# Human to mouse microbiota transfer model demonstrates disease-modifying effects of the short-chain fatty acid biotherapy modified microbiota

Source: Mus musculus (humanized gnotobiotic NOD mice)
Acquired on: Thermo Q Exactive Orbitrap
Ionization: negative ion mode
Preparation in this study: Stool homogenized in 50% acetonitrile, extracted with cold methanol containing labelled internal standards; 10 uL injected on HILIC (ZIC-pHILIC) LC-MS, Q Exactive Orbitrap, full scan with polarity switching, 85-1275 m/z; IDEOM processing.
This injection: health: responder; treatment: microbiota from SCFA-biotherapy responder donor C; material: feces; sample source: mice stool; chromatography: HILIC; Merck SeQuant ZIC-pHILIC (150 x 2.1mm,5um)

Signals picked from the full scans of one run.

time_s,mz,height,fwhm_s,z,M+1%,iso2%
401,122.9674,4.7e5,83,-,-,-
401,166.9572,3.4e5,100,-,-,-
412,108.9961,4.5e5,72,-,-,-
413,184.9678,3.8e5,79,-,-,-
414,353.0489,3.0e5,74,-,-,-
417,391.2850,2.5e5,40,-,-,-
417,228.9317,2.1e5,63,-,-,-
420,245.5647,2.1e5,20,-,-,-
425,94.9804,1.5e6,7,-,-,-
426,304.1169,5.7e5,28,-,-,-
427,188.9391,4.9e5,61,-,-,-
431,516.2857,3.4e5,35,-,-,-
432,135.9708,5.5e5,37,-,-,-
434,94.9804,1.6e6,14,-,-,-
434,295.1552,4.4e5,31,2,48,-
434,283.1038,2.9e5,10,-,-,-
436,221.1545,3.2e5,51,-,-,-
437,157.1232,4.8e5,50,-,-,-
438,177.0920,3.4e5,36,-,-,-
441,106.0409,1.4e6,5,-,-,-
441,199.1701,4.7e5,42,-,-,-
441,109.0405,3.6e5,12,-,-,-
442,283.1137,4.8e5,17,-,-,-
442,283.1983,2.8e5,6,-,-,-
442,175.0611,2.3e5,27,-,-,-
443,605.4049,3.1e5,20,-,-,-
443,269.1148,2.1e5,16,-,-,-
444,569.3026,9.2e5,22,-,-,-
444,297.6160,2.2e5,16,-,-,-
445,498.2886,3.5e5,13,-,-,-
445,228.2048,2.7e5,46,-,-,-
445,246.0987,2.4e5,13,-,-,-
445,297.2433,2.1e5,34,-,-,-
446,590.3060,2.3e5,8,-,-,-
446,154.9807,2.2e5,24,-,-,-
446,106.0409,1.7e6,4,-,-,-
446,94.9805,1.6e6,12,-,-,-
446,267.0297,1.2e6,19,1,18,-
446,499.3059,5.6e5,25,-,-,-
446,288.0871,2.4e5,12,-,-,-
447,143.1075,7.5e5,32,-,-,-
447,299.0560,5.6e5,14,-,-,-
447,315.0982,5.2e5,11,-,-,-
447,130.9311,3.8e5,6,-,-,-
447,281.6321,2.5e5,5,-,-,-
447,385.2343,2.3e5,11,-,-,-
448,298.1328,1.3e6,9,-,-,-
448,410.2887,3.9e5,7,-,-,-
448,117.0192,2.6e5,10,-,-,-
449,504.3401,6.4e5,8,-,-,-
449,307.1262,5.7e5,6,-,-,-
449,425.2893,5.4e5,8,-,-,-
449,941.5099,5.1e5,9,-,-,-
449,239.1400,4.5e5,23,-,-,-
449,113.0355,3.9e5,16,-,-,-
449,505.3518,3.4e5,8,-,-,-
449,203.1287,2.6e5,15,-,-,-
450,281.1293,7.7e5,14,-,-,-
450,234.1094,7.3e5,7,-,-,-
450,378.2001,7.3e5,6,-,-,-
450,383.2068,6.2e5,5,-,-,-
450,485.3266,5.4e5,11,-,-,-
450,292.9973,5.2e5,6,-,-,-
450,327.0870,5.0e5,5,-,-,-
450,494.6960,4.9e5,5,-,-,-
450,589.3022,4.6e5,16,-,-,-
450,221.0122,4.4e5,9,-,-,-
450,91.0219,4.2e5,6,-,-,-
450,202.0179,4.0e5,7,-,-,-
450,272.0927,3.6e5,5,-,-,-
450,407.2085,3.4e5,5,-,-,-
450,409.1908,3.2e5,6,-,-,-
451,257.6487,1.6e6,5,-,-,-
451,403.0966,1.5e6,5,1,32,-
451,256.0648,1.2e6,5,-,-,-
451,264.1383,9.2e5,7,-,-,-
451,471.2407,7.8e5,5,-,-,-
451,219.6017,7.3e5,5,-,-,-
451,411.2376,5.8e5,5,-,-,-
451,263.0568,5.1e5,5,-,-,-
451,285.1475,3.9e5,22,-,-,-
451,253.1082,3.9e5,8,-,-,-
451,87.6726,3.6e5,5,-,-,-
451,406.2677,3.4e5,10,-,-,-
451,205.0987,3.4e5,7,-,-,-
451,488.3102,3.3e5,11,-,-,-
451,150.9891,3.2e5,60,-,-,-
451,486.2248,3.0e5,5,-,-,-
451,199.0972,2.9e5,5,-,-,-
452,116.9343,1.8e6,11,-,-,-
452,376.9966,6.1e5,9,-,-,-
452,210.6278,5.6e5,4,-,-,-
453,301.1441,1.0e6,12,-,-,-
453,183.0297,6.1e5,5,-,-,-
453,424.1809,5.4e5,5,-,-,-
453,381.1909,3.2e5,7,-,-,-
454,123.9019,2.1e6,7,-,-,-
454,584.3552,1.4e6,5,-,-,-
454,125.8996,1.3e6,7,-,-,-
455,464.3134,1.2e6,4,-,-,-
